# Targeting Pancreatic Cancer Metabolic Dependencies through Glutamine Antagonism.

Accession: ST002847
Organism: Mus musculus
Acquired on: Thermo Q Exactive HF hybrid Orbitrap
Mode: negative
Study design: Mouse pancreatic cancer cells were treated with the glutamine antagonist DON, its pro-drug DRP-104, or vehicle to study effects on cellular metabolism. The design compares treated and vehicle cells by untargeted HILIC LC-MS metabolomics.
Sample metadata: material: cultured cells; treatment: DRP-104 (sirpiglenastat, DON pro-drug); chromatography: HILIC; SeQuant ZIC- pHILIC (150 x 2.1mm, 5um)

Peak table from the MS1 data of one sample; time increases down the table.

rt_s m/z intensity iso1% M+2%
1188 93.0176 3.6e4 - -
1189 77.9683 3.6e4 - -
1191 91.0368 4.6e4 - -
1192 169.0972 5.4e4 - -
1193 158.9431 5.8e4 - -
1193 156.9429 3.2e4 - -
1193 77.9678 3.0e4 - -
1195 172.9988 6.0e4 - -
1197 188.9383 5.8e4 - -
1199 139.0058 1.2e5 - -
1199 194.9388 6.2e4 - -
1199 134.9717 5.1e4 - -
1199 128.0347 4.9e4 - -
1199 77.9680 3.2e4 - -
1200 94.9962 1.2e5 - -
1200 94.9625 1.2e5 - -
1201 153.1117 2.7e4 - -
1203 117.9276 3.7e4 - -
1203 196.9279 3.5e4 - -
1204 292.8904 4.3e4 - -
1205 170.0199 3.9e4 - -
1207 94.9962 1.2e5 - -
1207 172.9150 6.1e4 - -
1208 94.9622 7.2e4 - -
1208 172.9975 6.6e4 8 -
1208 154.9806 3.0e4 - -
1208 168.0491 2.7e4 - -
1211 125.8986 1.4e5 - -
1211 94.9913 1.0e5 - -
1212 94.9627 1.2e5 - -
1212 172.9163 6.8e4 - -
1212 121.8365 2.6e4 - -
1213 155.9459 6.0e4 - -
1213 154.9118 3.3e4 - -
1213 76.9567 3.2e4 - -
1213 166.0143 2.9e4 - -
1216 183.0667 3.3e4 - -
1216 121.8375 2.8e4 - -
1217 131.0813 1.3e5 - -
1217 187.0699 4.5e4 - -
1219 195.0853 5.2e4 - -
1219 170.0199 3.9e4 - -
1219 235.0778 3.3e4 - -
1219 303.0705 2.7e4 - -
1220 245.0861 5.5e4 - -
1220 311.0579 3.4e4 - -
1221 94.9623 8.7e4 - -
1222 205.0937 1.6e5 - -
1222 94.9914 1.2e5 - -
1222 77.9684 3.6e4 - -
1224 182.1080 2.7e4 - -
1225 89.0415 9.8e4 - -
1226 121.8387 2.8e4 - -
1228 238.8907 9.2e4 - -
1228 155.9458 5.7e4 - -
1228 183.1570 2.8e4 - -
1229 156.9432 4.0e4 - -
1229 128.0357 3.5e4 - -
1230 94.9622 7.1e4 - -
1230 91.0368 4.2e4 - -
1230 77.9683 3.4e4 - -
1232 125.8986 1.4e5 - -
1233 94.9627 1.2e5 - -
1233 111.0076 2.6e4 - -
1238 77.9684 3.5e4 - -
1238 76.9566 2.9e4 - -
1240 94.9965 8.8e4 - -
1240 127.9832 4.5e4 - -
1241 121.8389 2.7e4 - -
1242 93.0176 3.3e4 - -
1248 125.8986 1.5e5 - -
1248 94.9961 1.2e5 - -
1248 170.0198 3.7e4 - -
1248 77.9684 3.4e4 - -
1249 166.0919 3.0e4 - -
1252 93.0176 2.8e4 - -
1253 77.9684 3.4e4 - -
1256 158.9432 3.8e4 - -
1256 167.0566 3.2e4 - -
1256 93.0176 2.9e4 - -
1257 134.9718 4.5e4 - -
1258 91.0369 4.1e4 - -
1260 94.9914 1.3e5 - -
1260 139.0058 1.0e5 - -
1260 156.9434 2.9e4 - -
1263 94.9963 1.2e5 - -
1263 94.9631 7.6e4 - -
1263 172.9984 6.1e4 - -
1263 76.9810 3.0e4 - -
1264 91.0365 4.7e4 - -
1264 170.0199 2.7e4 - -
1267 158.9430 4.9e4 - -
1267 121.8391 2.7e4 - -
1268 94.9626 1.3e5 - -
1268 172.9155 6.1e4 - -
1268 127.9825 4.9e4 - -
1268 91.0050 4.8e4 - -
1268 93.0176 3.5e4 - -
1268 166.0142 3.2e4 - -
1269 170.0199 2.8e4 - -
